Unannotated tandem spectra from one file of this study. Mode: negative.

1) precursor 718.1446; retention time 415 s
strong (>30%): 202.079 718.145
medium (5-30%): 279.233 658.409

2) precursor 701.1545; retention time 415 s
strong (>30%): 701.154
medium (5-30%): 77.907 202.079 555.118 681.149
weak (<5%): 535.112

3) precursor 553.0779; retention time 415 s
strong (>30%): 553.078

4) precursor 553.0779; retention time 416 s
strong (>30%): 553.078

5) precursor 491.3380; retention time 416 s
strong (>30%): 491.338

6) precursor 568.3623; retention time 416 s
strong (>30%): 568.362

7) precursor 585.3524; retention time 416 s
strong (>30%): 585.352

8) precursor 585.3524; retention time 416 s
strong (>30%): 61.988 585.357
medium (5-30%): 508.341
weak (<5%): 202.079

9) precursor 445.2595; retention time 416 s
strong (>30%): 445.259

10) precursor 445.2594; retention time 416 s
strong (>30%): 445.259

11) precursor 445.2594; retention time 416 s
strong (>30%): 445.259
medium (5-30%): 202.079
weak (<5%): 171.030

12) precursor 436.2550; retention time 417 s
strong (>30%): 435.252
medium (5-30%): 436.255

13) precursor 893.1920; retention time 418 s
strong (>30%): 893.192

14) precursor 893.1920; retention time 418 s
strong (>30%): 893.192
medium (5-30%): 687.137 707.143 727.149

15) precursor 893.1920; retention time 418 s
strong (>30%): 893.191
medium (5-30%): 707.142

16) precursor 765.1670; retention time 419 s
strong (>30%): 202.079 599.125
medium (5-30%): 379.054 539.105 559.109 579.118 619.129

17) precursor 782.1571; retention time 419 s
strong (>30%): 202.079 279.233

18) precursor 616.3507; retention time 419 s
strong (>30%): 401.219 547.280

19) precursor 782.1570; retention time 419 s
strong (>30%): 202.079 279.233 782.158

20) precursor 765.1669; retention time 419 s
strong (>30%): 765.167

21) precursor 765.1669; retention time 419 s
strong (>30%): 765.166
medium (5-30%): 202.079 599.125 619.130 745.158
weak (<5%): 85.020 539.105 559.112 579.118 639.136

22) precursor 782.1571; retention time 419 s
strong (>30%): 782.157
medium (5-30%): 202.079

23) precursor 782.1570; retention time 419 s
strong (>30%): 765.167 782.157
medium (5-30%): 766.170

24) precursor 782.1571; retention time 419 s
strong (>30%): 202.079 279.233 782.158

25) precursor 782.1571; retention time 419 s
strong (>30%): 202.079 782.157

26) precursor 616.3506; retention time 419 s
strong (>30%): 401.219 547.280

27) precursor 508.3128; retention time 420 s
strong (>30%): 61.988
medium (5-30%): 202.079
weak (<5%): 283.264

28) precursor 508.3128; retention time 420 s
strong (>30%): 61.988
medium (5-30%): 202.079

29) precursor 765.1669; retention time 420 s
strong (>30%): 765.167
medium (5-30%): 202.079 599.125 619.130 745.163

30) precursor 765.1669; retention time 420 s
strong (>30%): 765.166
medium (5-30%): 599.124

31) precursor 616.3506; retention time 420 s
strong (>30%): 616.351

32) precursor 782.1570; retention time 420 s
strong (>30%): 782.157
medium (5-30%): 202.079

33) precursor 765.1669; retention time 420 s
strong (>30%): 765.166
medium (5-30%): 202.079 599.123 619.129 745.159
weak (<5%): 85.020

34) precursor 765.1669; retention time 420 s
strong (>30%): 765.167
medium (5-30%): 599.125

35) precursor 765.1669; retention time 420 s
strong (>30%): 765.166
medium (5-30%): 202.079 599.124 619.131 745.162
weak (<5%): 85.020 459.080 539.107 559.112 579.119

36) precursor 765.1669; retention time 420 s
strong (>30%): 765.167
medium (5-30%): 599.124

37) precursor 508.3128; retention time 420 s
strong (>30%): 61.988
medium (5-30%): 283.264

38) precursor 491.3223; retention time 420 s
strong (>30%): 491.323

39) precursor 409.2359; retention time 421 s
strong (>30%): 409.236

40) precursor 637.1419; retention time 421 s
strong (>30%): 637.142

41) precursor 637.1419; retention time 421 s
strong (>30%): 637.143
medium (5-30%): 202.079

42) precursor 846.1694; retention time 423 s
strong (>30%): 845.564 846.170

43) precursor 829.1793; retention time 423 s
strong (>30%): 202.079 279.233 280.236 768.547
medium (5-30%): 281.240 403.055 643.130 663.136 769.550

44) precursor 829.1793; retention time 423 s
strong (>30%): 279.233 280.236 768.547
medium (5-30%): 202.079 281.240 769.550

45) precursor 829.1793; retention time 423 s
strong (>30%): 279.233 280.236 768.547
medium (5-30%): 202.079 281.240 769.550

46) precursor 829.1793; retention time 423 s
strong (>30%): 768.551 829.179
medium (5-30%): 202.079 279.233 280.236 281.248 643.130 663.137 683.142 769.556 809.172
weak (<5%): 463.072 523.092 543.099 563.103 583.112 603.119 623.123

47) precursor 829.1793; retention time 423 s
strong (>30%): 279.233 281.248 768.551 769.556 829.179
medium (5-30%): 202.079 280.236 282.252

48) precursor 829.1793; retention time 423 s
strong (>30%): 279.233 281.248 768.550 769.555 829.178
medium (5-30%): 202.079 280.236

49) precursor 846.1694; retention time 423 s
strong (>30%): 829.179 846.169
medium (5-30%): 830.183

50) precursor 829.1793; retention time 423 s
strong (>30%): 829.179

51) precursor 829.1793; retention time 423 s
strong (>30%): 279.233 280.237 768.546 829.179
medium (5-30%): 202.079 281.240 643.130 663.137 767.547 769.549
weak (<5%): 683.143 809.170

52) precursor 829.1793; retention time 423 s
strong (>30%): 279.233 280.236 768.545 829.178
medium (5-30%): 202.079 281.239 643.128 663.134 767.543 769.547

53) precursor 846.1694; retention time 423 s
strong (>30%): 846.170
medium (5-30%): 202.079

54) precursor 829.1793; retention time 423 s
strong (>30%): 829.179
medium (5-30%): 202.079 643.130 663.137

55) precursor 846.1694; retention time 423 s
strong (>30%): 152.996 846.174

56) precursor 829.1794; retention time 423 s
strong (>30%): 829.179
medium (5-30%): 643.130 663.135

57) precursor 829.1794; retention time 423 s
strong (>30%): 829.179
medium (5-30%): 202.079 643.130 663.137

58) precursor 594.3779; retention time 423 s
strong (>30%): 594.378

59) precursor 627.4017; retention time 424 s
strong (>30%): 627.402

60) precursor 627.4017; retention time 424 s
strong (>30%): 298.181 383.234 627.401
medium (5-30%): 199.170 297.173 583.411
weak (<5%): 202.079 299.185 384.237

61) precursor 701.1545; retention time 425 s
strong (>30%): 701.155

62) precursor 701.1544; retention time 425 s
strong (>30%): 701.154
medium (5-30%): 202.079

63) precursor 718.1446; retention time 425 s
strong (>30%): 701.155 718.145
medium (5-30%): 702.158

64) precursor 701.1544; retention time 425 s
strong (>30%): 701.154
medium (5-30%): 202.079

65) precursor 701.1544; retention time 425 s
strong (>30%): 701.154
medium (5-30%): 202.079

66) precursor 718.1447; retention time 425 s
strong (>30%): 281.248 282.252 718.144

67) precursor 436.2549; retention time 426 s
strong (>30%): 435.252
medium (5-30%): 436.255

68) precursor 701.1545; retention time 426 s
strong (>30%): 701.154
medium (5-30%): 202.079

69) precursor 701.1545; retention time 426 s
strong (>30%): 701.154
medium (5-30%): 202.079

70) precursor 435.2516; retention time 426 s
strong (>30%): 435.252

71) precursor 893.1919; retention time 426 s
strong (>30%): 893.191
medium (5-30%): 707.142

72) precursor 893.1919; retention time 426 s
strong (>30%): 893.191
medium (5-30%): 707.143

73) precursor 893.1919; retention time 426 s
strong (>30%): 893.191
medium (5-30%): 707.142

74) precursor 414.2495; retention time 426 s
strong (>30%): 414.250
